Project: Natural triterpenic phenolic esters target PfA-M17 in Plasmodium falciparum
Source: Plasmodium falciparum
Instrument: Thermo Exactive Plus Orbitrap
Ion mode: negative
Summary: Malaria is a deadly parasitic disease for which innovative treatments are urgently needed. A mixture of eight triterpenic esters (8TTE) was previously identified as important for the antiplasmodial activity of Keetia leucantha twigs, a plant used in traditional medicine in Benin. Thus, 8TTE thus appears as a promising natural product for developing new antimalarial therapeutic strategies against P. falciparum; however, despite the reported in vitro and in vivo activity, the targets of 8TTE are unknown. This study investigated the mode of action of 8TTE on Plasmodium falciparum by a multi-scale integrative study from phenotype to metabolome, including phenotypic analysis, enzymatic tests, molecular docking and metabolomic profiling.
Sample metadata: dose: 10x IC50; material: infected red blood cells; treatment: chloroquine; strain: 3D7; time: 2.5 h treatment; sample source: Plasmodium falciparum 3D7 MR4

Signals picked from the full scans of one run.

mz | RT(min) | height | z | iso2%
441.331 | 19.31 | 9.0e5 | - | -
549.388 | 19.31 | 6.9e5 | - | -
497.394 | 19.31 | 6.8e5 | - | -
302.232 | 19.31 | 6.5e5 | - | -
611.425 | 19.31 | 5.6e5 | - | -
564.389 | 19.31 | 5.5e5 | - | -
403.258 | 19.31 | 4.1e5 | - | -
616.430 | 19.31 | 3.6e5 | - | -
682.498 | 19.31 | 3.4e5 | - | -
606.446 | 19.31 | 3.2e5 | - | -
720.550 | 19.31 | 3.2e5 | - | -
510.389 | 19.32 | 3.7e6 | 1 | -
397.305 | 19.32 | 2.8e6 | 1 | -
316.248 | 19.32 | 2.1e6 | 1 | -
256.227 | 19.32 | 8.1e5 | - | -
493.362 | 19.32 | 6.4e5 | - | -
409.305 | 19.32 | 4.7e5 | - | -
321.217 | 19.32 | 4.1e5 | - | -
579.417 | 19.32 | 3.9e5 | - | -
362.253 | 19.32 | 3.7e5 | - | -
579.508 | 19.32 | 3.6e5 | - | -
646.440 | 19.32 | 3.6e5 | - | -
303.228 | 19.32 | 3.3e5 | - | -
549.425 | 19.32 | 3.3e5 | - | -
597.409 | 19.33 | 3.4e6 | 1 | -
577.431 | 19.33 | 1.9e6 | 1 | -
337.285 | 19.33 | 1.0e6 | - | -
298.237 | 19.33 | 5.0e5 | - | -
389.256 | 19.33 | 4.9e5 | - | -
291.170 | 19.33 | 4.8e5 | - | -
250.144 | 19.33 | 3.8e5 | - | -
350.279 | 19.34 | 7.6e5 | - | -
357.190 | 19.34 | 6.4e5 | - | -
386.217 | 19.34 | 4.2e5 | - | -
467.347 | 19.34 | 3.9e5 | - | -
426.303 | 19.34 | 3.2e5 | - | -
425.264 | 19.35 | 1.3e6 | 1 | -
388.269 | 19.35 | 8.9e5 | - | -
395.326 | 19.35 | 8.3e5 | - | -
483.378 | 19.35 | 7.4e5 | - | -
322.183 | 19.35 | 3.8e5 | - | -
302.188 | 19.35 | 3.3e5 | - | -
594.518 | 19.35 | 3.2e5 | - | -
509.404 | 19.35 | 3.1e5 | - | -
716.519 | 19.35 | 3.1e5 | - | -
525.388 | 19.36 | 3.8e6 | 1 | -
363.227 | 19.36 | 2.4e6 | 1 | -
369.274 | 19.36 | 2.2e6 | 1 | -
327.228 | 19.36 | 2.1e6 | - | -
328.248 | 19.36 | 1.4e6 | 1 | -
317.199 | 19.36 | 1.2e6 | - | -
498.389 | 19.36 | 1.1e6 | 1 | -
509.393 | 19.36 | 1.0e6 | - | -
437.336 | 19.36 | 9.7e5 | 1 | -
382.222 | 19.36 | 7.2e5 | - | -
508.373 | 19.36 | 6.2e5 | - | -
373.261 | 19.36 | 6.0e5 | - | -
411.248 | 19.36 | 5.0e5 | - | -
481.362 | 19.36 | 4.9e5 | - | -
517.383 | 19.36 | 4.8e5 | - | -
319.196 | 19.36 | 4.1e5 | - | -
373.221 | 19.36 | 4.1e5 | - | -
290.175 | 19.36 | 3.7e5 | - | -
495.378 | 19.36 | 3.5e5 | - | -
336.253 | 19.36 | 3.5e5 | - | -
515.368 | 19.36 | 3.4e5 | - | -
394.221 | 19.36 | 3.3e5 | - | -
342.191 | 19.36 | 3.2e5 | - | -
524.404 | 19.37 | 3.3e6 | 1 | -
288.217 | 19.37 | 2.8e6 | 1 | -
304.192 | 19.37 | 1.6e6 | - | -
543.399 | 19.37 | 1.1e6 | - | -
367.222 | 19.37 | 4.9e5 | - | -
527.404 | 19.37 | 4.8e5 | - | -
480.342 | 19.37 | 4.7e5 | - | -
526.420 | 19.37 | 4.6e5 | - | -
540.399 | 19.37 | 4.3e5 | - | -
416.263 | 19.37 | 4.3e5 | - | -
348.199 | 19.37 | 4.0e5 | - | -
582.482 | 19.37 | 3.6e5 | - | -
336.193 | 19.37 | 3.6e5 | - | -
278.211 | 19.37 | 3.6e5 | - | -
317.222 | 19.37 | 3.2e5 | - | -
325.248 | 19.38 | 2.0e6 | 1 | -
322.201 | 19.38 | 9.8e5 | - | -
352.211 | 19.38 | 9.1e5 | - | -
538.420 | 19.38 | 5.5e5 | - | -
508.409 | 19.38 | 5.2e5 | - | -
471.342 | 19.38 | 5.0e5 | - | -
303.196 | 19.38 | 3.8e5 | - | -
391.271 | 19.38 | 3.1e5 | - | -
326.294 | 19.39 | 1.3e6 | - | -
268.154 | 19.39 | 5.3e5 | - | -
307.201 | 19.39 | 3.9e5 | - | -
609.518 | 19.40 | 3.6e6 | 1 | -
608.534 | 19.40 | 2.5e6 | 1 | -
627.529 | 19.40 | 1.3e6 | 1 | -
576.399 | 19.40 | 7.3e5 | - | -
683.493 | 19.40 | 5.4e5 | - | -
432.329 | 19.40 | 5.2e5 | - | -
